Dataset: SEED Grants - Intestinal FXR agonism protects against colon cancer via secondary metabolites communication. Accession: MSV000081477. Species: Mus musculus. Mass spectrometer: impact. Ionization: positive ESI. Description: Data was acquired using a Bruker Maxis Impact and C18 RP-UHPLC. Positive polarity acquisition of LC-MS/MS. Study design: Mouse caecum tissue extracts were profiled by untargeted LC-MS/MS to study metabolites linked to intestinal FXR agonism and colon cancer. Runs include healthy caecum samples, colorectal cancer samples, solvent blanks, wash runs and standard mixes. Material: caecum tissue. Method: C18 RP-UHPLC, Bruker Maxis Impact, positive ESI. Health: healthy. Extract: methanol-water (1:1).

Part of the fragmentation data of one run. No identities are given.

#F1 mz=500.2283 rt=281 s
dominant [> 25 %]: 211.0975. intermediate [5–25 %]: 183.1027 184.0863 197.1182 210.0906 211.1329 212.1016.

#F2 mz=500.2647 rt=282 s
dominant [> 25 %]: 197.1179 211.1335 500.2642. intermediate [5–25 %]: 198.1213 210.1272 212.1369.

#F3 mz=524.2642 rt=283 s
dominant [> 25 %]: 235.1341 236.1389 331.0789 524.2646. intermediate [5–25 %]: 225.1170 234.1272 348.0871 396.1821 503.3820 522.2520.

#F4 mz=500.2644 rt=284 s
dominant [> 25 %]: 197.1178 211.1335. intermediate [5–25 %]: 196.1117 198.1213 210.1273 212.1371 500.2643.

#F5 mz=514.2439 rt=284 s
dominant [> 25 %]: 183.1024 225.1129. intermediate [5–25 %]: 184.0864 224.1062 226.1166.

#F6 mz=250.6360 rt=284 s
dominant [> 25 %]: 197.1174. intermediate [5–25 %]: 155.0847 182.0953 183.1024 196.1130 198.1206 211.1317. minor [≤ 5 %]: 214.1208.

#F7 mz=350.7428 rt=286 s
dominant [> 25 %]: 330.0713 348.0895 349.0893. intermediate [5–25 %]: 158.1065 247.9325 287.0738 302.0826 304.1021 320.0634 343.0591.

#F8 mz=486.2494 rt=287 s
dominant [> 25 %]: 197.1178. intermediate [5–25 %]: 196.1117 198.1211.

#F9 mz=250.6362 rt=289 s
dominant [> 25 %]: 197.1180 211.1328. intermediate [5–25 %]: 98.0549 106.0708 172.0409 182.0948 196.1108 198.1219 212.1393 214.1205.

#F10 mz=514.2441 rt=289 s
dominant [> 25 %]: 225.1127. intermediate [5–25 %]: 183.1024 184.0857 224.1062 226.1165.

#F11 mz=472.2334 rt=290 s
dominant [> 25 %]: 183.1024. intermediate [5–25 %]: 182.0961 184.1057.

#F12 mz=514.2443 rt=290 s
dominant [> 25 %]: 183.1023 225.1126. intermediate [5–25 %]: 184.0865 224.1068 226.1167.

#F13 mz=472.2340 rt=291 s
dominant [> 25 %]: 183.1020. intermediate [5–25 %]: 182.0959 184.1061.

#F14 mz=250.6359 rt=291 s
dominant [> 25 %]: 197.1188. intermediate [5–25 %]: 98.0556 106.0711 146.0636 166.0785 184.1033 196.1122 198.1257 211.1304 229.1429.

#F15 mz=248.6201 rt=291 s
dominant [> 25 %]: 197.1165. intermediate [5–25 %]: 98.0542 170.1020 176.0775 184.0934 195.0988 196.1128 198.1216 211.1349 231.1011.

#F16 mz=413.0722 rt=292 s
dominant [> 25 %]: 390.0430 390.0951. intermediate [5–25 %]: 341.2471 348.0869 360.0862 364.0562 391.0475 391.0993 392.0446.

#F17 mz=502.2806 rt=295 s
dominant [> 25 %]: 197.1178 211.1339 502.2805. intermediate [5–25 %]: 196.1109 198.1224 210.1284 211.0972 212.1375. minor [≤ 5 %]: 487.2562.

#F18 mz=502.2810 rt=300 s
dominant [> 25 %]: 197.1183 211.1335. intermediate [5–25 %]: 196.1101 198.1237 210.1301 212.1367 500.2646 502.2820.

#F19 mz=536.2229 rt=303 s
dominant [> 25 %]: 183.1016 263.0572. intermediate [5–25 %]: 225.1142 262.0515 264.0598 265.0633. minor [≤ 5 %]: 181.0835 235.1343.

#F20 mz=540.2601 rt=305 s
dominant [> 25 %]: 183.1024 235.1331 236.1403 398.1950 540.2597. intermediate [5–25 %]: 184.1081 220.1103 234.1263 237.1459 263.0599.

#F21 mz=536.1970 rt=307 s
dominant [> 25 %]: 183.1025 263.0591. intermediate [5–25 %]: 182.0970 184.1060 262.0512 264.0623.

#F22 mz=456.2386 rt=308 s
dominant [> 25 %]: 183.1024. intermediate [5–25 %]: 182.0954 184.1055.

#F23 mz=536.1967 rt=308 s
dominant [> 25 %]: 183.1024 263.0596. intermediate [5–25 %]: 182.0956 184.1055 264.0620.

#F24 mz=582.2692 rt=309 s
dominant [> 25 %]: 293.1397. intermediate [5–25 %]: 292.1333 294.1429 500.2012. minor [≤ 5 %]: 183.1044 501.2008.

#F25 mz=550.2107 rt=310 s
dominant [> 25 %]: 195.1029 196.1093 277.0748. intermediate [5–25 %]: 197.1120 276.0666 278.0783. minor [≤ 5 %]: 213.1146.

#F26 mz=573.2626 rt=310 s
dominant [> 25 %]: 197.1178. intermediate [5–25 %]: 196.1114 198.1210 211.1345. minor [≤ 5 %]: 183.1019 539.2960.

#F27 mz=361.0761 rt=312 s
dominant [> 25 %]: 348.0865. intermediate [5–25 %]: 304.0964 349.0898. minor [≤ 5 %]: 302.0804 330.0786.

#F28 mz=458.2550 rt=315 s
dominant [> 25 %]: 183.1024. intermediate [5–25 %]: 182.0955 184.1043.

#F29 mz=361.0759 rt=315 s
dominant [> 25 %]: 348.0846 349.0867. intermediate [5–25 %]: 195.1409 286.0792 288.0672 302.0786 318.2918 328.0611 330.0736 361.0788.

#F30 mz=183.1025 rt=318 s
dominant [> 25 %]: 166.0752 181.0866 183.1022. intermediate [5–25 %]: 141.0676 154.0803 165.0689 167.0757 168.0769 169.0619 180.0795.
